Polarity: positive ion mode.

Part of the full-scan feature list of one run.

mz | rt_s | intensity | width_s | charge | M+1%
675.661 | 926 | 2.1e1 | 9 | - | -
715.180 | 926 | 1.6e1 | 7 | - | -
301.153 | 926 | 1.4e1 | 4 | - | -
519.479 | 926 | 9.1e0 | 5 | - | -
494.815 | 926 | 2.7e1 | 8 | - | -
537.518 | 926 | 2.6e1 | 8 | - | -
555.566 | 926 | 2.5e1 | 5 | - | -
306.896 | 926 | 1.2e1 | 9 | - | -
671.630 | 926 | 1.1e1 | 7 | - | -
165.994 | 927 | 4.3e1 | 17 | - | -
561.525 | 927 | 2.4e1 | 5 | - | -
591.576 | 927 | 2.4e1 | 7 | - | -
614.551 | 927 | 2.2e1 | 7 | - | -
500.517 | 927 | 2.0e1 | 11 | - | -
583.598 | 927 | 1.8e1 | 4 | - | -
601.540 | 927 | 1.6e1 | 7 | - | -
604.577 | 927 | 4.4e1 | 9 | - | -
496.487 | 927 | 3.5e1 | 11 | - | -
664.666 | 927 | 3.4e1 | 13 | - | -
138.982 | 927 | 3.1e1 | 10 | - | -
595.591 | 927 | 3.0e1 | 6 | - | -
645.613 | 927 | 2.1e1 | 13 | - | -
647.622 | 927 | 2.0e1 | 6 | - | -
700.683 | 927 | 1.9e1 | 4 | - | -
629.570 | 927 | 1.4e1 | 6 | - | -
113.514 | 927 | 1.2e1 | 8 | - | -
634.619 | 928 | 4.6e1 | 12 | 1 | 57
600.551 | 928 | 3.1e1 | 3 | - | -
688.665 | 928 | 2.4e1 | 6 | - | -
505.253 | 928 | 2.2e1 | 3 | - | -
256.913 | 928 | 1.7e1 | 6 | - | -
626.546 | 928 | 1.6e1 | 4 | - | -
454.435 | 928 | 1.3e1 | 3 | - | -
470.467 | 928 | 1.2e1 | 4 | - | -
653.557 | 928 | 1.1e1 | 5 | - | -
576.541 | 928 | 4.8e1 | 4 | - | -
624.644 | 928 | 3.2e1 | 3 | 1 | 56
581.583 | 928 | 3.0e1 | 15 | - | -
607.596 | 928 | 2.9e1 | 7 | - | -
551.528 | 928 | 2.6e1 | 8 | - | -
652.680 | 928 | 2.5e1 | 5 | - | -
591.568 | 928 | 2.5e1 | 6 | - | -
541.205 | 928 | 1.8e1 | 6 | - | -
547.501 | 928 | 1.6e1 | 4 | - | -
703.696 | 928 | 1.6e1 | 4 | - | -
657.609 | 928 | 1.4e1 | 4 | - | -
427.303 | 929 | 4.8e1 | 2 | - | -
646.627 | 929 | 4.2e1 | 16 | - | -
142.994 | 929 | 3.3e1 | 7 | - | -
658.627 | 929 | 3.1e1 | 12 | - | -
690.692 | 929 | 2.4e1 | 5 | - | -
621.622 | 929 | 2.3e1 | 3 | - | -
504.461 | 929 | 1.2e1 | 4 | - | -
524.512 | 930 | 5.0e1 | 14 | - | -
638.655 | 930 | 4.2e1 | 8 | 1 | 37
650.643 | 930 | 3.9e1 | 9 | - | -
686.664 | 930 | 2.5e1 | 8 | - | -
556.584 | 930 | 2.1e1 | 4 | - | -
441.294 | 930 | 2.0e1 | 6 | - | -
518.463 | 930 | 2.0e1 | 7 | - | -
570.503 | 930 | 1.9e1 | 7 | - | -
590.560 | 930 | 4.7e1 | 21 | - | -
508.480 | 930 | 3.5e1 | 18 | 1 | 49
630.592 | 930 | 3.1e1 | 7 | - | -
609.609 | 930 | 3.1e1 | 4 | - | -
284.914 | 930 | 2.8e1 | 11 | - | -
649.636 | 930 | 2.8e1 | 13 | - | -
635.624 | 930 | 2.6e1 | 6 | - | -
666.682 | 930 | 2.6e1 | 7 | - | -
571.602 | 930 | 1.2e1 | 6 | - | -
226.950 | 930 | 1.0e1 | 4 | - | -
554.561 | 931 | 4.9e1 | 25 | - | -
610.624 | 931 | 4.7e1 | 10 | - | -
644.604 | 931 | 2.9e1 | 4 | - | -
593.579 | 931 | 2.6e1 | 3 | - | -
619.605 | 931 | 2.5e1 | 6 | - | -
515.361 | 931 | 2.5e1 | 8 | - | -
508.270 | 931 | 2.1e1 | 5 | - | -
704.695 | 931 | 2.0e1 | 4 | - | -
482.470 | 931 | 1.8e1 | 4 | 1 | 39
653.674 | 931 | 1.8e1 | 4 | - | -
156.995 | 931 | 1.7e1 | 2 | - | -
111.691 | 931 | 1.6e1 | 5 | - | -
588.549 | 931 | 3.8e1 | 5 | - | -
565.542 | 931 | 2.6e1 | 6 | - | -
100.960 | 931 | 2.6e1 | 7 | - | -
642.596 | 931 | 2.5e1 | 10 | 1 | 56
530.468 | 931 | 1.6e1 | 5 | - | -
712.668 | 931 | 1.2e1 | 6 | - | -
534.498 | 932 | 4.4e1 | 12 | - | -
526.531 | 932 | 3.8e1 | 20 | 1 | 55
471.320 | 932 | 3.2e1 | 7 | - | -
692.694 | 932 | 2.7e1 | 6 | - | -
506.474 | 932 | 2.7e1 | 5 | - | -
589.557 | 932 | 2.5e1 | 5 | - | -
484.484 | 932 | 2.4e1 | 7 | - | -
146.982 | 932 | 2.4e1 | 2 | - | -
631.603 | 932 | 1.9e1 | 5 | - | -
615.553 | 932 | 1.8e1 | 7 | - | -
558.498 | 932 | 1.7e1 | 4 | - | -
241.887 | 932 | 1.5e1 | 4 | - | -
561.520 | 932 | 1.5e1 | 4 | - | -
124.086 | 932 | 9.1e0 | 9 | - | -
149.024 | 932 | 8.4e0 | 6 | - | -
546.502 | 932 | 3.5e1 | 5 | - | -
575.523 | 932 | 2.6e1 | 3 | - | -
633.601 | 932 | 2.4e1 | 3 | - | -
498.504 | 932 | 2.2e1 | 5 | - | -
497.484 | 932 | 1.7e1 | 3 | - | -
514.530 | 933 | 2.2e1 | 9 | - | -
675.647 | 933 | 1.9e1 | 4 | - | -
714.683 | 933 | 1.6e1 | 4 | - | -
492.449 | 933 | 1.6e1 | 5 | - | -
744.732 | 933 | 1.2e1 | 5 | - | -
565.557 | 933 | 3.6e1 | 4 | - | -
678.679 | 933 | 3.2e1 | 4 | - | -
413.261 | 933 | 2.0e1 | 4 | - | -
541.550 | 933 | 1.9e1 | 3 | - | -
671.632 | 933 | 1.4e1 | 5 | - | -
468.456 | 933 | 1.4e1 | 10 | - | -
137.964 | 933 | 1.4e1 | 5 | - | -
185.121 | 933 | 1.2e1 | 4 | - | -
183.966 | 933 | 1.0e1 | 6 | - | -
636.643 | 934 | 4.8e1 | 8 | - | -
512.513 | 934 | 3.7e1 | 11 | - | -
142.988 | 934 | 3.4e1 | 4 | - | -
471.338 | 934 | 3.2e1 | 5 | - | -
623.632 | 934 | 2.9e1 | 5 | - | -
556.578 | 934 | 2.5e1 | 4 | - | -
537.511 | 934 | 2.4e1 | 3 | - | -
684.648 | 934 | 1.7e1 | 4 | - | -
748.775 | 934 | 9.1e0 | 6 | - | -
634.624 | 934 | 5.1e1 | 15 | - | -
618.589 | 934 | 5.1e1 | 5 | - | -
562.535 | 934 | 4.7e1 | 10 | - | -
551.534 | 934 | 3.3e1 | 4 | - | -
138.980 | 934 | 2.2e1 | 5 | - | -
528.552 | 934 | 2.1e1 | 2 | - | -
520.485 | 935 | 3.4e1 | 14 | - | -
563.536 | 935 | 3.3e1 | 9 | - | -
579.567 | 935 | 3.3e1 | 5 | - | -
617.584 | 935 | 2.4e1 | 5 | - | -
555.571 | 935 | 2.2e1 | 8 | - | -
661.638 | 935 | 2.2e1 | 11 | - | -
694.704 | 935 | 1.9e1 | 4 | - | -
486.496 | 935 | 1.5e1 | 4 | - | -
719.721 | 935 | 1.2e1 | 7 | - | -
707.720 | 935 | 9.9e0 | 5 | - | -
662.655 | 935 | 3.9e1 | 5 | - | -
676.673 | 935 | 3.8e1 | 7 | - | -
142.991 | 935 | 3.1e1 | 10 | - | -
621.611 | 935 | 2.8e1 | 8 | - | -
542.572 | 935 | 2.3e1 | 6 | - | -
535.503 | 935 | 2.0e1 | 15 | - | -
215.123 | 935 | 1.4e1 | 18 | - | -
186.151 | 935 | 1.2e1 | 10 | - | -
506.468 | 936 | 2.5e1 | 7 | - | -
619.589 | 936 | 2.5e1 | 4 | - | -
680.697 | 936 | 1.9e1 | 6 | - | -
117.963 | 936 | 1.7e1 | 10 | - | -
125.972 | 936 | 1.0e1 | 18 | - | -
245.881 | 936 | 2.9e1 | 15 | - | -
441.303 | 936 | 2.3e1 | 9 | - | -
457.324 | 936 | 2.0e1 | 5 | - | -
584.510 | 936 | 1.7e1 | 7 | - | -
157.085 | 936 | 1.2e1 | 7 | - | -
444.458 | 936 | 1.1e1 | 3 | - | -
609.600 | 937 | 3.2e1 | 5 | - | -
577.557 | 937 | 3.1e1 | 5 | - | -
584.526 | 937 | 1.7e1 | 5 | - | -
513.523 | 937 | 1.2e1 | 4 | - | -
102.093 | 937 | 8.7e0 | 3 | - | -
648.638 | 937 | 4.8e1 | 22 | - | -
182.964 | 937 | 4.5e1 | 24 | - | -
522.502 | 937 | 4.4e1 | 13 | - | -
498.510 | 937 | 2.4e1 | 5 | - | -
691.691 | 937 | 2.1e1 | 7 | - | -
112.086 | 937 | 1.8e1 | 8 | - | -
639.666 | 937 | 1.7e1 | 7 | - | -
679.697 | 937 | 1.6e1 | 7 | - | -
620.612 | 938 | 5.1e1 | 22 | - | -
610.623 | 938 | 4.3e1 | 8 | - | -
688.661 | 938 | 2.8e1 | 6 | - | -
466.449 | 938 | 1.3e1 | 3 | - | -
669.620 | 938 | 1.2e1 | 5 | - | -
339.347 | 938 | 1.1e1 | 6 | - | -
664.677 | 938 | 3.8e1 | 5 | - | -
145.957 | 938 | 3.6e1 | 9 | - | -
614.573 | 938 | 3.4e1 | 8 | - | -
525.520 | 938 | 3.2e1 | 13 | - | -
539.533 | 938 | 2.8e1 | 8 | - | -
647.629 | 938 | 2.6e1 | 8 | - | -
547.505 | 938 | 2.4e1 | 7 | - | -
603.560 | 938 | 2.2e1 | 5 | - | -
661.627 | 938 | 2.0e1 | 3 | - | -
103.959 | 938 | 2.0e1 | 24 | - | -
687.649 | 938 | 1.3e1 | 5 | - | -
113.964 | 938 | 1.3e1 | 3 | - | -
497.485 | 938 | 1.3e1 | 5 | - | -
185.989 | 938 | 1.2e1 | 6 | - | -
313.913 | 938 | 1.0e1 | 4 | - | -
628.582 | 939 | 3.4e1 | 7 | - | -
482.474 | 939 | 2.5e1 | 11 | - | -
102.128 | 939 | 1.6e1 | 18 | - | -
457.310 | 939 | 1.6e1 | 3 | - | -
559.498 | 939 | 1.2e1 | 6 | - | -
705.475 | 939 | 1.0e1 | 2 | - | -
406.329 | 939 | 5.0e1 | 4 | - | -
621.625 | 939 | 2.6e1 | 2 | - | -
453.780 | 939 | 2.3e1 | 3 | - | -
509.494 | 939 | 1.7e1 | 3 | - | -
530.477 | 939 | 1.6e1 | 6 | - | -
167.988 | 939 | 1.4e1 | 4 | - | -
355.277 | 939 | 1.2e1 | 4 | - | -
455.273 | 939 | 1.1e1 | 3 | - | -
619.443 | 939 | 1.0e1 | 4 | - | -
109.520 | 939 | 9.1e0 | 5 | - | -
624.627 | 940 | 4.4e1 | 5 | - | -
662.661 | 940 | 3.7e1 | 4 | - | -
496.491 | 940 | 3.1e1 | 9 | - | -
563.540 | 940 | 2.8e1 | 5 | - | -
671.623 | 940 | 1.1e1 | 7 | - | -
519.465 | 940 | 1.1e1 | 4 | - | -
185.117 | 940 | 1.0e1 | 5 | - | -
554.568 | 940 | 5.0e1 | 6 | - | -
664.666 | 940 | 4.8e1 | 6 | - | -
510.495 | 940 | 3.8e1 | 6 | - | -
658.611 | 940 | 3.2e1 | 7 | - | -
413.264 | 940 | 3.0e1 | 4 | - | -
619.600 | 940 | 2.9e1 | 4 | - | -
575.528 | 940 | 2.1e1 | 6 | - | -
706.720 | 940 | 1.9e1 | 3 | - | -
740.696 | 940 | 1.6e1 | 4 | - | -
587.540 | 940 | 1.5e1 | 3 | - | -
632.605 | 941 | 5.1e1 | 9 | 1 | 54
600.551 | 941 | 3.4e1 | 18 | - | -
686.663 | 941 | 2.8e1 | 10 | - | -
498.497 | 941 | 2.3e1 | 9 | - | -
533.487 | 941 | 1.7e1 | 5 | - | -
698.648 | 941 | 1.6e1 | 10 | - | -
624.642 | 941 | 4.8e1 | 9 | - | -
593.579 | 941 | 2.9e1 | 8 | - | -
617.588 | 941 | 2.2e1 | 6 | - | -
715.201 | 941 | 1.9e1 | 4 | - | -
504.451 | 941 | 1.7e1 | 4 | - | -
513.517 | 941 | 1.6e1 | 8 | - | -
671.638 | 941 | 1.5e1 | 7 | - | -
500.509 | 941 | 1.5e1 | 10 | - | -
734.727 | 941 | 1.3e1 | 3 | - | -
607.597 | 942 | 4.1e1 | 12 | - | -
702.678 | 942 | 2.4e1 | 6 | - | -
679.676 | 942 | 2.0e1 | 5 | - | -
494.816 | 942 | 1.7e1 | 6 | - | -
456.452 | 942 | 1.3e1 | 5 | - | -
338.339 | 942 | 4.3e1 | 15 | - | -
595.589 | 942 | 3.4e1 | 10 | - | -
581.584 | 942 | 3.3e1 | 8 | - | -
541.542 | 942 | 3.0e1 | 5 | - | -
704.686 | 942 | 2.8e1 | 7 | - | -
617.423 | 942 | 2.4e1 | 7 | - | -
744.721 | 942 | 1.3e1 | 10 | - | -
632.616 | 943 | 4.5e1 | 6 | - | -
652.664 | 943 | 3.4e1 | 7 | - | -
413.271 | 943 | 3.1e1 | 4 | - | -
651.645 | 943 | 2.3e1 | 4 | - | -
679.693 | 943 | 1.7e1 | 4 | - | -
621.446 | 943 | 1.6e1 | 5 | - | -
507.272 | 943 | 4.5e1 | 13 | - | -
676.675 | 943 | 3.2e1 | 7 | - | -
569.587 | 943 | 2.7e1 | 5 | - | -
561.527 | 943 | 2.1e1 | 6 | - | -
612.471 | 943 | 2.0e1 | 5 | - | -
653.687 | 943 | 1.6e1 | 7 | - | -
673.649 | 943 | 1.6e1 | 8 | - | -
486.492 | 943 | 1.1e1 | 4 | - | -
243.883 | 944 | 4.5e1 | 5 | - | -
602.556 | 944 | 4.2e1 | 9 | - | -
582.593 | 944 | 3.8e1 | 3 | - | -
142.986 | 944 | 2.6e1 | 6 | - | -
537.504 | 944 | 2.4e1 | 5 | - | -
597.616 | 944 | 2.2e1 | 3 | - | -
492.451 | 944 | 2.0e1 | 6 | - | -
100.958 | 944 | 1.5e1 | 9 | - | -
217.104 | 944 | 1.2e1 | 6 | - | -
548.519 | 944 | 5.0e1 | 6 | 1 | 43
526.527 | 944 | 3.8e1 | 6 | - | -
649.643 | 944 | 2.8e1 | 5 | - | -
521.495 | 944 | 1.3e1 | 7 | - | -
508.269 | 944 | 1.1e1 | 5 | - | -
630.584 | 945 | 4.2e1 | 5 | - | -
579.564 | 945 | 3.7e1 | 4 | - | -
637.639 | 945 | 3.2e1 | 7 | - | -
605.576 | 945 | 3.1e1 | 9 | - | -
677.689 | 945 | 2.5e1 | 3 | - | -
587.532 | 945 | 2.5e1 | 4 | - | -
706.720 | 945 | 2.3e1 | 4 | - | -
927.217 | 945 | 1.8e1 | 6 | - | -
715.184 | 945 | 1.7e1 | 14 | - | -
419.312 | 945 | 1.1e1 | 6 | - | -
581.576 | 945 | 3.3e1 | 5 | - | -
229.145 | 945 | 2.3e1 | 10 | - | -
708.728 | 945 | 2.0e1 | 9 | - | -
730.734 | 945 | 1.8e1 | 4 | - | -
728.700 | 945 | 1.7e1 | 5 | - | -
157.085 | 945 | 1.1e1 | 7 | - | -
145.959 | 946 | 3.5e1 | 4 | - | -
512.521 | 946 | 3.2e1 | 6 | - | -
496.478 | 946 | 2.8e1 | 9 | - | -
532.479 | 946 | 2.5e1 | 5 | - | -
680.686 | 946 | 2.4e1 | 4 | - | -
542.563 | 946 | 2.4e1 | 12 | - | -
718.716 | 946 | 2.4e1 | 11 | - | -
136.023 | 946 | 1.3e1 | 5 | - | -
662.650 | 946 | 4.5e1 | 7 | - | -
453.783 | 946 | 2.6e1 | 12 | - | -
484.484 | 946 | 2.2e1 | 11 | - | -
458.474 | 946 | 1.1e1 | 5 | - | -
522.508 | 947 | 4.1e1 | 6 | - | -
688.662 | 947 | 3.1e1 | 5 | - | -
215.126 | 947 | 1.8e1 | 4 | - | -
170.098 | 947 | 1.0e1 | 9 | - | -
638.644 | 947 | 4.4e1 | 3 | - | -
646.627 | 947 | 4.3e1 | 9 | - | -
589.536 | 947 | 2.5e1 | 4 | - | -
556.568 | 947 | 2.4e1 | 3 | - | -
714.696 | 947 | 1.9e1 | 7 | - | -
110.018 | 947 | 1.2e1 | 12 | - | -
574.536 | 948 | 5.0e1 | 30 | - | -
595.598 | 948 | 3.7e1 | 7 | - | -
553.556 | 948 | 3.2e1 | 9 | - | -
535.501 | 948 | 2.2e1 | 8 | - | -
583.610 | 948 | 1.9e1 | 5 | - | -
124.090 | 948 | 1.5e1 | 4 | - | -
616.584 | 948 | 4.5e1 | 8 | - | -
621.612 | 948 | 4.2e1 | 22 | - | -
186.986 | 948 | 3.2e1 | 4 | - | -
579.558 | 948 | 2.9e1 | 5 | - | -
635.635 | 948 | 2.8e1 | 3 | - | -
670.622 | 948 | 2.6e1 | 3 | - | -
625.653 | 948 | 2.1e1 | 4 | - | -
487.358 | 948 | 1.8e1 | 4 | - | -
669.604 | 948 | 1.6e1 | 5 | - | -
672.645 | 949 | 3.7e1 | 15 | - | -
565.549 | 949 | 3.6e1 | 17 | - | -
413.267 | 949 | 3.3e1 | 4 | - | -
570.583 | 949 | 3.1e1 | 5 | - | -
586.524 | 949 | 2.9e1 | 7 | - | -
686.651 | 949 | 2.9e1 | 3 | - | -
656.624 | 949 | 2.2e1 | 6 | - | -
615.554 | 949 | 1.9e1 | 11 | - | -
683.633 | 949 | 1.1e1 | 5 | - | -
567.566 | 949 | 3.9e1 | 27 | - | -
688.672 | 949 | 3.6e1 | 5 | - | -
607.593 | 949 | 3.4e1 | 5 | - | -
658.627 | 949 | 3.4e1 | 20 | - | -
542.552 | 949 | 3.0e1 | 9 | - | -
537.508 | 949 | 2.3e1 | 3 | - | -
527.522 | 949 | 2.2e1 | 7 | - | -
548.525 | 950 | 4.8e1 | 3 | - | -
549.514 | 950 | 2.5e1 | 7 | - | -
547.502 | 950 | 2.2e1 | 8 | - | -
661.635 | 950 | 2.2e1 | 4 | - | -
927.257 | 950 | 1.7e1 | 3 | - | -
719.719 | 950 | 1.3e1 | 2 | - | -
365.125 | 950 | 1.0e1 | 5 | - | -
515.531 | 950 | 9.7e0 | 3 | - | -
662.659 | 950 | 4.6e1 | 5 | - | -
646.613 | 950 | 4.5e1 | 3 | - | -
588.549 | 950 | 4.5e1 | 16 | - | -
512.512 | 950 | 3.2e1 | 3 | - | -
700.674 | 950 | 2.3e1 | 10 | - | -
165.990 | 950 | 2.0e1 | 8 | - | -
724.663 | 950 | 1.6e1 | 4 | - | -
499.503 | 950 | 1.3e1 | 6 | - | -
666.671 | 951 | 3.5e1 | 5 | - | -
649.644 | 951 | 3.1e1 | 5 | - | -
672.635 | 951 | 2.9e1 | 5 | - | -
555.571 | 951 | 2.9e1 | 11 | - | -
541.544 | 951 | 2.8e1 | 5 | - | -
397.214 | 951 | 2.1e1 | 3 | - | -
687.660 | 951 | 2.0e1 | 7 | - | -
354.199 | 951 | 1.3e1 | 4 | - | -
633.608 | 951 | 3.3e1 | 11 | - | -
642.592 | 951 | 3.1e1 | 4 | - | -
645.615 | 951 | 2.8e1 | 3 | - | -
273.170 | 951 | 2.7e1 | 9 | - | -
716.695 | 951 | 2.6e1 | 9 | - | -
656.605 | 951 | 2.6e1 | 5 | - | -
575.522 | 951 | 2.2e1 | 4 | - | -
223.987 | 951 | 2.1e1 | 5 | - | -
284.914 | 951 | 2.1e1 | 5 | - | -
547.513 | 951 | 1.7e1 | 5 | - | -
442.309 | 951 | 1.5e1 | 4 | - | -
534.498 | 952 | 4.1e1 | 15 | - | -
690.680 | 952 | 3.8e1 | 4 | - | -
569.577 | 952 | 3.2e1 | 7 | - | -
525.511 | 952 | 2.4e1 | 10 | - | -
511.500 | 952 | 1.9e1 | 21 | - | -
186.153 | 952 | 1.2e1 | 5 | - | -
614.569 | 952 | 3.2e1 | 13 | - | -
